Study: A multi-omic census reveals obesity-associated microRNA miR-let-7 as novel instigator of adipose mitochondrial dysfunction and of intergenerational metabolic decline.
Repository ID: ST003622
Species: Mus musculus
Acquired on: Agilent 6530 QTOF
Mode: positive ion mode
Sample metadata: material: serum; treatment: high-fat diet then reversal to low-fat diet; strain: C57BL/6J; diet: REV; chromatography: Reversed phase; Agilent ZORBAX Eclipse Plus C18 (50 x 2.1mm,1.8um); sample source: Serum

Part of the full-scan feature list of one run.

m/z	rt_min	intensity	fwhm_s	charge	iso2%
147.079	9.17	9.7e2	3	-	-
722.504	9.17	9.2e2	21	-	-
456.315	9.17	8.9e2	15	-	-
459.277	9.17	8.8e2	3	-	-
242.928	9.17	8.6e2	3	-	-
145.113	9.17	1.0e3	3	-	-
766.534	9.17	7.4e2	8	-	-
195.126	9.17	7.0e2	3	-	-
327.381	9.18	3.2e3	8	-	-
273.167	9.18	8.5e2	9	-	-
229.271	9.18	8.4e2	23	-	-
298.345	9.18	7.2e2	5	-	-
304.298	9.18	8.3e2	9	-	-
294.176	9.18	6.9e2	4	-	-
485.191	9.19	1.3e3	24	-	-
340.357	9.19	2.1e3	17	-	-
158.964	9.19	1.8e3	23	-	-
501.162	9.19	1.1e3	16	-	-
684.203	9.19	7.8e2	30	-	-
360.343	9.19	7.0e2	17	-	-
455.306	9.20	1.9e3	4	-	-
997.696	9.20	1.4e3	6	-	-
378.900	9.20	7.0e2	2	-	-
342.368	9.20	1.4e3	3	-	-
566.888	9.21	1.5e3	18	-	-
135.002	9.21	7.5e2	20	-	-
195.123	9.21	6.9e2	10	-	-
770.848	9.22	8.8e2	12	-	-
899.440	9.22	1.2e3	30	1	-
340.358	9.23	2.2e3	12	-	-
443.306	9.23	1.6e3	9	-	-
1013.669	9.23	1.1e3	24	-	-
242.927	9.23	9.4e2	3	-	-
383.205	9.23	7.1e2	6	-	-
360.337	9.23	7.1e2	4	-	-
331.207	9.23	7.0e2	4	-	-
430.916	9.24	1.8e3	5	-	-
406.202	9.24	1.8e3	9	-	-
702.868	9.24	1.0e3	2	-	-
150.024	9.24	7.9e2	4	-	-
261.136	9.24	9.3e2	3	-	-
455.312	9.25	2.1e3	8	-	-
114.067	9.25	1.1e3	2	-	-
294.938	9.25	1.1e3	14	-	-
448.349	9.25	7.3e2	11	-	-
293.175	9.25	3.0e3	20	1	-
271.154	9.25	7.7e2	2	-	-
327.382	9.26	3.3e3	10	-	-
702.859	9.26	9.9e2	9	-	-
342.372	9.27	1.4e3	11	-	-
663.455	9.27	1.4e3	8	-	-
634.879	9.27	1.1e3	5	-	-
227.125	9.28	1.8e3	43	-	-
103.131	9.28	1.0e3	25	-	-
147.077	9.28	9.7e2	5	-	-
480.232	9.28	9.5e2	4	-	-
391.285	9.28	9.3e2	5	-	-
664.448	9.28	8.4e2	4	-	-
998.698	9.28	8.1e2	6	-	-
100.184	9.29	8.6e2	24	-	-
685.433	9.29	8.3e2	19	-	-
417.302	9.29	1.5e3	9	-	-
471.280	9.30	7.4e2	5	-	-
360.340	9.30	7.0e2	8	-	-
838.837	9.31	8.3e2	24	-	-
999.685	9.31	7.2e2	4	-	-
426.315	9.31	7.1e2	6	-	-
294.940	9.31	1.1e3	9	-	-
304.301	9.31	7.6e2	4	-	-
634.873	9.32	1.0e3	5	-	-
184.988	9.32	7.9e2	3	-	-
64.081	9.33	9.8e2	29	-	-
273.167	9.33	8.2e2	6	-	-
362.927	9.33	1.8e3	19	-	-
430.915	9.33	1.5e3	7	-	-
634.880	9.33	8.8e2	4	-	-
943.991	9.34	1.9e3	31	1	-
997.691	9.34	1.1e3	12	-	-
257.304	9.34	1.0e3	15	-	-
406.205	9.35	1.2e3	7	-	-
459.271	9.35	1.1e3	7	-	-
861.607	9.35	7.2e2	14	-	-
368.427	9.35	8.8e2	5	-	-
678.476	9.35	7.5e2	10	-	-
957.672	9.36	6.9e2	9	-	-
663.459	9.36	1.3e3	2	1	-
178.125	9.36	1.0e3	3	-	-
663.450	9.37	1.2e3	7	-	-
405.295	9.37	1.1e3	9	-	-
273.169	9.37	8.1e2	2	-	-
1014.672	9.37	7.6e2	21	-	-
150.026	9.37	7.2e2	5	-	-
443.310	9.38	1.7e3	9	-	-
122.092	9.38	1.1e3	13	-	-
256.302	9.38	2.6e3	4	-	-
455.306	9.38	1.5e3	2	-	-
459.278	9.38	1.2e3	12	-	-
184.984	9.38	1.2e3	4	-	-
242.925	9.39	1.5e3	12	-	-
426.317	9.39	7.7e2	3	-	-
458.280	9.39	2.3e3	3	-	-
915.415	9.39	9.8e2	17	-	-
182.191	9.39	9.2e2	3	-	-
900.444	9.39	8.1e2	6	-	-
100.187	9.39	7.2e2	3	-	-
65.018	9.40	1.1e3	3	-	-
471.285	9.40	8.1e2	7	-	-
158.154	9.40	7.1e2	6	-	-
261.130	9.40	1.1e3	13	-	-
471.273	9.40	7.8e2	5	-	-
331.207	9.40	7.5e2	9	-	-
273.168	9.41	8.0e2	2	-	-
276.170	9.41	9.0e2	3	-	-
116.107	9.41	7.3e2	8	-	-
498.907	9.42	7.5e2	5	-	-
766.533	9.42	6.9e2	8	-	-
121.140	9.43	1.2e3	5	-	-
294.179	9.43	8.8e2	2	-	-
104.107	9.44	1.6e3	15	-	-
178.122	9.44	1.3e3	17	-	-
473.281	9.44	6.9e2	3	-	-
417.302	9.44	1.1e3	7	1	-
145.984	9.45	3.2e3	12	-	-
121.170	9.46	7.4e2	10	-	-
100.155	9.46	1.3e3	3	-	-
501.168	9.46	1.2e3	10	-	-
999.698	9.46	7.7e2	4	1	-
894.485	9.46	7.5e2	6	1	-
158.156	9.47	7.0e2	7	-	-
91.007	9.47	1.5e3	2	-	-
306.895	9.47	1.2e3	5	-	-
217.105	9.48	1.7e3	25	-	-
405.302	9.48	1.1e3	4	-	-
294.174	9.49	8.3e2	3	-	-
84.947	9.49	7.5e2	3	-	-
195.122	9.49	7.3e2	7	-	-
238.909	9.49	7.3e2	6	-	-
273.166	9.49	6.9e2	4	-	-
211.945	9.50	9.2e2	3	-	-
147.979	9.51	1.1e3	4	-	-
138.980	9.51	9.5e2	2	-	-
147.953	9.51	1.5e3	8	-	-
346.131	9.51	9.3e2	7	-	-
102.961	9.51	8.8e2	5	-	-
100.959	9.52	3.3e3	9	-	-
279.150	9.52	2.5e3	7	2	-
190.979	9.52	1.2e3	10	-	-
114.955	9.52	1.0e3	6	-	-
92.007	9.52	2.3e3	6	-	-
112.017	9.52	1.6e3	7	-	-
211.950	9.52	8.9e2	2	-	-
124.088	9.52	8.6e2	6	-	-
86.948	9.52	8.0e2	6	-	-
201.977	9.52	7.1e2	7	-	-
111.020	9.53	3.6e3	9	-	-
124.964	9.53	3.3e3	8	-	-
85.942	9.53	1.9e3	5	-	-
92.505	9.53	1.8e3	10	-	-
126.961	9.53	1.5e3	4	-	-
139.987	9.53	1.4e3	7	-	-
280.149	9.53	1.3e3	6	2	-
521.241	9.53	1.1e3	7	-	-
122.092	9.53	9.2e2	3	-	-
113.945	9.53	7.5e2	4	-	-
69.995	9.53	4.1e3	8	-	-
459.275	9.53	1.4e3	10	-	-
87.937	9.53	8.3e2	8	-	-
91.008	9.54	3.0e3	8	-	-
70.992	9.54	1.7e3	9	-	-
443.303	9.54	1.3e3	6	-	-
332.915	9.54	1.1e3	6	-	-
261.134	9.54	7.5e2	3	-	-
217.107	9.55	1.3e3	4	-	-
138.978	9.55	1.0e3	6	-	-
257.938	9.55	9.3e2	5	-	-
111.944	9.55	8.5e2	5	-	-
106.085	9.55	7.6e2	11	-	-
352.338	9.55	1.2e3	26	-	-
397.241	9.55	8.1e2	5	-	-
293.886	9.56	3.0e3	5	-	-
295.884	9.56	1.1e3	5	-	-
145.112	9.56	9.3e2	10	-	-
250.863	9.56	1.2e3	6	-	-
294.894	9.56	7.9e2	3	-	-
291.890	9.57	3.6e3	5	-	-
223.989	9.57	3.1e3	14	-	-
151.035	9.57	3.0e3	8	1	-
181.989	9.57	1.1e3	3	-	-
334.912	9.57	8.4e2	6	-	-
60.045	9.58	2.1e3	14	-	-
503.267	9.58	1.1e3	5	-	-
234.886	9.58	8.5e2	4	-	-
121.168	9.58	7.4e2	4	-	-
273.917	9.59	3.1e3	5	-	-
255.945	9.59	1.8e3	2	-	-
232.890	9.59	1.8e3	5	-	-
121.139	9.59	1.4e3	11	-	-
110.009	9.60	3.0e3	6	-	-
257.942	9.60	7.6e2	3	-	-
275.912	9.60	1.6e3	5	-	-
